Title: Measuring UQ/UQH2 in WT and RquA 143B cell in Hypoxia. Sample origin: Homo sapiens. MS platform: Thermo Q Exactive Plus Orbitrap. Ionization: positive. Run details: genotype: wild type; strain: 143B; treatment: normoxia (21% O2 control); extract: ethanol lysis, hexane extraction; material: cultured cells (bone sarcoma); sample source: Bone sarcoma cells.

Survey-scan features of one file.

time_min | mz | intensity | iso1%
6.99 | 907.773 | 3.8e5 | 62
7.03 | 897.730 | 5.2e5 | 58
7.04 | 877.810 | 2.1e5 | -
7.06 | 881.757 | 7.4e5 | 58
7.06 | 876.803 | 4.1e5 | -
7.10 | 856.743 | 2.4e5 | -
7.13 | 855.741 | 4.0e5 | -
7.13 | 871.715 | 3.1e5 | 60
7.65 | 906.259 | 3.9e5 | -
7.66 | 908.258 | 3.2e5 | -
7.68 | 907.260 | 3.4e5 | -
7.68 | 909.789 | 2.8e5 | 64
7.68 | 925.761 | 2.7e5 | 66
7.79 | 883.773 | 2.2e5 | 63
7.79 | 899.746 | 2.3e5 | -
8.80 | 788.892 | 2.5e5 | -
9.70 | 826.573 | 2.9e5 | 52
9.70 | 810.602 | 1.2e6 | 46
9.71 | 782.574 | 1.2e6 | -
9.71 | 838.635 | 4.4e5 | -
9.71 | 623.501 | 2.4e5 | 44
9.71 | 864.656 | 2.4e5 | 57
9.71 | 848.656 | 2.4e5 | -
9.71 | 788.616 | 1.9e7 | 45
9.71 | 760.586 | 1.8e7 | 45
9.71 | 786.601 | 1.4e7 | 45
9.71 | 790.525 | 9.4e6 | 57
9.71 | 744.591 | 5.1e6 | 46
9.71 | 764.516 | 4.2e6 | 51
9.71 | 796.608 | 3.9e6 | 46
9.71 | 814.636 | 3.8e6 | -
9.71 | 722.502 | 2.3e6 | 49
9.71 | 770.609 | 2.2e6 | 45
9.71 | 812.620 | 2.1e6 | -
9.71 | 792.563 | 2.0e6 | -
9.71 | 820.622 | 1.5e6 | 55
9.71 | 794.608 | 9.6e5 | 47
9.71 | 834.607 | 8.1e5 | 54
9.71 | 836.625 | 7.7e5 | 51
9.71 | 793.587 | 7.6e5 | -
9.71 | 800.626 | 7.1e5 | 36
9.71 | 716.556 | 6.9e5 | 46
9.71 | 804.608 | 6.0e5 | -
9.71 | 776.582 | 4.3e5 | -
9.71 | 817.549 | 3.9e5 | -
9.71 | 702.542 | 3.9e5 | -
9.71 | 862.644 | 3.4e5 | 58
9.71 | 825.621 | 2.2e5 | -
9.71 | 746.588 | 1.6e7 | 45
9.71 | 740.523 | 5.3e6 | 48
9.71 | 772.622 | 2.9e6 | 49
9.71 | 718.575 | 2.7e6 | 44
9.71 | 733.558 | 2.3e6 | -
9.71 | 706.532 | 2.3e6 | -
9.71 | 754.574 | 1.7e6 | 47
9.71 | 778.575 | 1.0e6 | -
9.71 | 798.640 | 8.8e5 | 28
9.71 | 649.518 | 4.7e5 | 45
9.71 | 816.562 | 3.5e5 | -
9.71 | 850.653 | 3.2e5 | -
9.71 | 805.585 | 2.8e5 | -
9.71 | 743.560 | 2.2e5 | -
9.71 | 808.589 | 1.7e6 | 57
9.71 | 780.590 | 1.2e6 | 52
9.71 | 752.553 | 7.5e5 | -
9.71 | 783.575 | 6.2e5 | -
9.71 | 847.457 | 5.7e5 | -
9.71 | 728.558 | 5.1e5 | -
9.71 | 753.546 | 4.7e5 | -
9.71 | 818.598 | 4.6e5 | 46
9.71 | 821.453 | 2.0e5 | -
9.71 | 769.564 | 5.9e5 | -
9.71 | 729.576 | 3.0e5 | -
9.72 | 730.579 | 5.7e5 | 48
9.72 | 803.495 | 5.4e5 | -
9.72 | 779.575 | 4.9e5 | -
9.72 | 796.057 | 4.7e5 | -
9.72 | 776.026 | 4.4e5 | 52
9.72 | 797.024 | 4.3e5 | 59
9.72 | 802.059 | 3.7e5 | -
9.72 | 783.035 | 3.2e5 | -
9.72 | 784.023 | 3.1e5 | -
9.72 | 806.052 | 2.8e5 | -
9.72 | 802.496 | 2.7e5 | -
9.72 | 862.659 | 2.6e5 | -
9.72 | 901.516 | 2.2e5 | 51
9.72 | 853.479 | 2.0e5 | -
9.72 | 779.029 | 2.0e5 | -
9.72 | 814.657 | 3.4e6 | -
9.72 | 605.548 | 1.2e6 | -
9.72 | 795.589 | 5.4e5 | -
9.72 | 775.039 | 4.4e5 | -
9.72 | 782.045 | 4.2e5 | -
9.72 | 795.053 | 3.7e5 | -
9.72 | 816.072 | 3.6e5 | 78
9.72 | 809.084 | 3.4e5 | -
9.72 | 805.033 | 3.2e5 | -
9.72 | 846.465 | 3.1e5 | -
9.72 | 804.047 | 2.8e5 | -
9.72 | 785.015 | 2.6e5 | -
9.72 | 793.028 | 2.4e5 | 80
9.72 | 792.018 | 2.3e5 | -
9.72 | 772.003 | 2.2e5 | -
9.72 | 780.040 | 2.0e5 | -
9.72 | 803.061 | 4.3e5 | -
9.72 | 891.537 | 4.1e5 | -
9.72 | 754.033 | 3.0e5 | -
9.72 | 806.603 | 2.7e5 | -
9.72 | 889.521 | 3.1e5 | -
9.72 | 781.045 | 2.5e5 | -
9.72 | 800.058 | 2.1e5 | -
9.72 | 890.527 | 4.1e5 | -
9.72 | 849.500 | 4.0e5 | -
9.72 | 790.040 | 2.8e5 | -
9.72 | 788.051 | 2.8e5 | -
9.72 | 853.488 | 2.3e5 | -
9.72 | 761.038 | 2.1e5 | -
9.72 | 836.487 | 2.1e5 | -
9.72 | 875.516 | 2.1e5 | 78
9.72 | 851.487 | 2.0e5 | -
9.73 | 813.690 | 5.0e6 | -
9.73 | 805.459 | 5.4e5 | 60
9.73 | 606.550 | 4.7e5 | -
9.73 | 863.501 | 4.4e5 | 85
9.73 | 776.550 | 4.3e5 | -
9.73 | 804.470 | 4.0e5 | -
9.73 | 862.489 | 3.8e5 | -
9.73 | 802.594 | 3.1e5 | -
9.73 | 774.045 | 2.7e5 | -
9.73 | 892.542 | 2.7e5 | -
9.73 | 697.899 | 2.7e5 | 86
9.73 | 860.491 | 2.2e5 | -
9.73 | 762.042 | 2.2e5 | -
9.73 | 815.684 | 1.3e6 | -
9.73 | 861.489 | 3.0e5 | -
9.73 | 769.037 | 2.4e5 | 55
9.73 | 768.028 | 2.2e5 | -
9.73 | 823.462 | 4.1e5 | 64
9.73 | 755.026 | 2.6e5 | 50
9.73 | 854.497 | 2.2e5 | 53
9.73 | 888.514 | 2.2e5 | -
9.73 | 837.497 | 2.2e5 | 82
9.73 | 798.033 | 2.1e5 | -
9.73 | 829.612 | 2.1e5 | -
9.73 | 750.532 | 1.2e6 | -
9.74 | 850.482 | 2.5e5 | -
9.74 | 751.537 | 3.2e5 | -
9.74 | 822.459 | 3.5e5 | -
9.74 | 861.479 | 2.3e5 | -
9.74 | 748.519 | 8.2e6 | 51
9.74 | 789.041 | 2.4e5 | -
9.74 | 804.072 | 2.1e5 | -
9.75 | 806.598 | 2.6e5 | -
9.75 | 824.627 | 2.4e5 | -
9.75 | 804.607 | 2.4e5 | -
9.76 | 722.601 | 4.1e5 | -
9.76 | 717.541 | 2.9e5 | -
9.83 | 816.711 | 2.1e5 | -
